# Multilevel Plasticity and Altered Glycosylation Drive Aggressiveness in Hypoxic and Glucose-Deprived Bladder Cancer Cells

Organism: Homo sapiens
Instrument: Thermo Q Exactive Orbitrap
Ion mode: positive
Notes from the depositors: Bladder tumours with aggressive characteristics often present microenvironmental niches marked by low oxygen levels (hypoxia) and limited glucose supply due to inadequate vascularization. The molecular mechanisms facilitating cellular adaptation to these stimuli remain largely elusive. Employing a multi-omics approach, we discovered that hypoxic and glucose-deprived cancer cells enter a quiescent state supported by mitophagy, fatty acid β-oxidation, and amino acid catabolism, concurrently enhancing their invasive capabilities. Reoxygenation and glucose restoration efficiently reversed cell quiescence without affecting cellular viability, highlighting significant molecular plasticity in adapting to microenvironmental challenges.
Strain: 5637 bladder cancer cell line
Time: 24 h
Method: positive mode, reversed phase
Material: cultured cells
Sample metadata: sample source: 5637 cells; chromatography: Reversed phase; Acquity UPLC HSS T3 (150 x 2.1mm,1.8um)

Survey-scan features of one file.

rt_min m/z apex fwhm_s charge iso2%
3.36 225.148 7.1e4 12 - -
3.36 172.997 7.1e4 32 - -
3.38 113.960 1.5e5 31 - -
3.38 248.165 1.3e5 5 - -
3.38 110.105 8.4e4 20 - -
3.38 122.068 6.4e4 15 - -
3.40 309.227 1.9e5 10 - -
3.40 151.097 1.1e5 41 - -
3.40 142.004 6.0e4 16 - -
3.42 207.159 3.6e5 6 - -
3.42 259.016 2.7e5 7 - -
3.42 243.044 1.6e5 7 - -
3.42 136.005 1.1e5 10 - -
3.42 113.951 9.1e4 10 - -
3.42 206.039 8.9e4 5 - -
3.42 202.017 8.0e4 15 - -
3.42 181.159 6.0e4 9 - -
3.45 217.990 1.2e5 15 - -
3.45 169.046 6.5e4 17 - -
3.46 136.017 1.8e5 14 - -
3.46 177.958 7.7e4 6 - -
3.46 197.117 7.7e4 25 - -
3.46 249.185 7.4e4 9 - -
3.46 109.076 6.7e4 26 - -
3.46 179.986 5.6e4 9 - -
3.48 154.939 1.5e5 53 - -
3.48 154.967 1.4e5 290 - -
3.48 162.091 8.1e4 12 - -
3.48 225.110 8.0e4 26 - -
3.48 117.960 7.4e4 15 - -
3.48 193.122 6.4e4 21 - -
3.50 113.931 2.0e5 53 - -
3.50 236.050 1.8e5 7 - -
3.50 248.000 1.3e5 7 - -
3.50 183.078 1.3e5 7 - -
3.50 162.949 9.5e4 137 - -
3.50 153.054 9.3e4 58 - -
3.50 117.091 8.4e4 36 - -
3.50 134.097 7.4e4 21 - -
3.50 232.928 6.8e4 20 - -
3.50 445.120 6.2e4 43 - -
3.53 289.027 2.9e5 7 - -
3.53 273.055 1.5e5 6 - -
3.53 218.984 7.4e4 18 - -
3.53 140.115 6.9e4 7 - -
3.53 318.118 6.7e4 19 - -
3.55 198.004 2.7e5 7 - -
3.55 127.047 8.1e4 11 - -
3.55 195.174 7.6e4 16 - -
3.55 199.988 7.5e4 15 - -
3.55 126.956 7.3e4 46 - -
3.57 165.051 9.6e4 26 - -
3.57 143.045 9.3e4 35 - -
3.57 246.134 6.9e4 6 - -
3.57 153.998 6.7e4 7 - -
3.59 169.086 1.1e5 26 - -
3.59 105.034 8.0e4 48 - -
3.59 149.030 6.8e4 29 - -
3.61 181.086 3.1e5 9 - -
3.61 149.060 1.7e5 9 - -
3.61 151.047 1.7e5 5 - -
3.61 159.033 1.1e5 6 - -
3.61 233.078 9.4e4 5 - -
3.61 298.925 8.1e4 27 - -
3.61 172.152 7.4e4 11 - -
3.63 160.987 8.6e4 30 - -
3.63 202.016 7.8e4 14 - -
3.65 309.948 9.1e4 33 - -
3.65 134.039 8.4e4 52 - -
3.67 285.894 1.3e5 202 - -
3.67 101.080 6.3e4 7 - -
3.67 347.868 6.0e4 11 - -
3.69 164.107 1.3e5 26 - -
3.69 110.105 7.6e4 30 - -
3.69 129.053 7.5e4 6 - -
3.69 154.123 7.4e4 14 - -
3.69 182.977 6.9e4 9 - -
3.69 331.896 6.5e4 15 - -
3.69 110.016 6.3e4 10 - -
3.71 246.946 3.1e5 216 - -
3.71 136.065 2.2e5 31 - -
3.71 297.926 1.9e5 188 - -
3.71 221.017 1.6e5 172 - -
3.71 268.063 1.1e5 14 - -
3.71 125.991 7.3e4 18 - -
3.71 302.914 6.9e4 20 - -
3.71 114.124 6.0e4 10 - -
3.73 98.515 1.2e5 53 - -
3.73 154.486 1.1e5 40 - -
3.73 202.102 8.7e4 112 - -
3.73 98.539 7.7e4 6 - -
3.75 181.170 1.9e5 7 - -
3.75 190.944 1.4e5 233 - -
3.75 199.029 7.8e4 14 - -
3.75 91.025 7.1e4 11 - -
3.75 129.127 6.2e4 11 - -
3.75 401.874 5.8e4 25 - -
3.78 259.894 3.2e5 226 - -
3.78 74.033 7.7e4 7 - -
3.78 127.021 6.1e4 6 - -
3.78 74.069 5.8e4 7 - -
3.80 199.130 3.2e5 7 - -
3.80 101.097 1.1e5 6 - -
3.80 153.998 6.9e4 10 - -
3.82 177.149 3.0e5 6 - -
3.82 121.029 2.1e5 10 - -
3.82 142.994 1.0e5 177 - -
3.82 101.985 7.0e4 19 - -
3.82 140.115 7.0e4 25 - -
3.84 135.979 2.4e5 53 - -
3.84 159.117 9.9e4 19 - -
3.84 191.978 9.6e4 61 - -
3.84 168.124 9.4e4 92 - -
3.84 182.919 7.8e4 48 - -
3.84 109.076 7.8e4 12 - -
3.84 98.487 7.4e4 48 - -
3.84 102.007 5.7e4 6 - -
3.86 184.170 1.1e5 6 - -
3.86 167.143 1.0e5 316 - -
3.86 149.133 9.7e4 188 - -
3.86 169.046 7.2e4 23 - -
3.86 141.913 6.2e4 11 - -
3.88 160.987 7.7e4 29 - -
3.88 134.097 7.5e4 15 - -
3.88 179.072 7.4e4 30 - -
3.88 125.991 7.1e4 13 - -
3.88 115.968 5.9e4 6 - -
3.90 114.059 6.7e4 37 - -
3.90 206.117 6.4e4 10 - -
3.92 202.216 1.6e5 5 - -
3.92 113.968 1.5e5 119 - -
3.92 136.038 1.4e5 26 - -
3.92 113.977 1.1e5 24 - -
3.92 150.091 1.1e5 376 - -
3.92 183.138 9.7e4 89 - -
3.92 155.011 8.3e4 11 - -
3.92 117.960 7.7e4 22 - -
3.92 130.043 7.6e4 39 - -
3.92 123.055 7.4e4 20 - -
3.92 102.063 6.6e4 22 - -
3.94 83.537 2.1e5 376 - -
3.94 171.035 1.6e5 196 - -
3.94 249.939 8.7e4 41 - -
3.94 281.095 7.5e4 26 - -
3.94 225.109 6.9e4 6 - -
3.96 290.269 3.3e5 6 - -
3.96 200.165 1.9e5 14 - -
3.96 209.154 8.0e4 40 - -
3.96 537.166 7.3e4 30 - -
3.96 125.982 7.2e4 53 - -
3.96 122.068 6.4e4 13 - -
3.98 222.146 1.3e5 10 - -
3.98 141.127 9.3e4 58 - -
3.98 219.113 7.7e4 16 - -
4.00 281.953 1.2e5 178 - -
4.00 156.011 1.1e5 250 - -
4.00 84.012 1.1e5 346 - -
4.00 91.055 7.2e4 14 - -
4.00 213.983 7.0e4 9 - -
4.00 195.174 6.9e4 35 - -
4.02 113.960 1.4e5 52 - -
4.02 285.167 1.3e5 175 - -
4.02 154.983 1.3e5 72 - -
4.02 272.920 1.2e5 172 - -
4.02 298.925 8.7e4 87 - -
4.02 193.159 7.7e4 20 - -
4.05 218.139 1.5e5 9 - -
4.05 201.112 1.4e5 9 - -
4.05 166.023 8.4e4 20 - -
4.05 74.033 7.3e4 7 - -
4.07 119.050 1.3e5 30 - -
4.07 281.165 7.7e4 84 - -
4.09 82.020 6.4e4 7 - -
4.11 317.115 3.4e5 199 - -
4.11 113.970 9.9e4 31 - -
4.11 115.958 6.5e4 14 - -
4.11 189.110 6.1e4 17 - -
4.13 136.063 2.4e5 21 - -
4.13 161.050 1.9e5 167 - -
4.13 253.063 1.8e5 9 - -
4.13 204.102 1.3e5 312 - -
4.13 183.051 9.0e4 136 - -
4.13 309.948 8.8e4 31 - -
4.13 190.123 8.4e4 22 - -
4.13 149.030 6.9e4 7 - -
4.13 150.951 6.7e4 17 - -
4.13 117.091 6.3e4 22 - -
4.13 142.004 5.5e4 13 - -
4.15 204.138 2.8e5 10 - -
4.15 136.005 1.5e5 22 - -
4.15 202.102 7.7e4 14 - -
4.15 208.955 7.2e4 12 - -
4.15 136.084 6.9e4 46 - -
4.15 134.097 6.6e4 10 - -
4.15 215.164 6.3e4 18 - -
4.15 114.124 6.2e4 7 - -
4.17 401.874 8.0e4 45 - -
4.17 123.055 7.3e4 16 - -
4.17 445.120 6.9e4 19 - -
4.17 211.169 6.2e4 10 - -
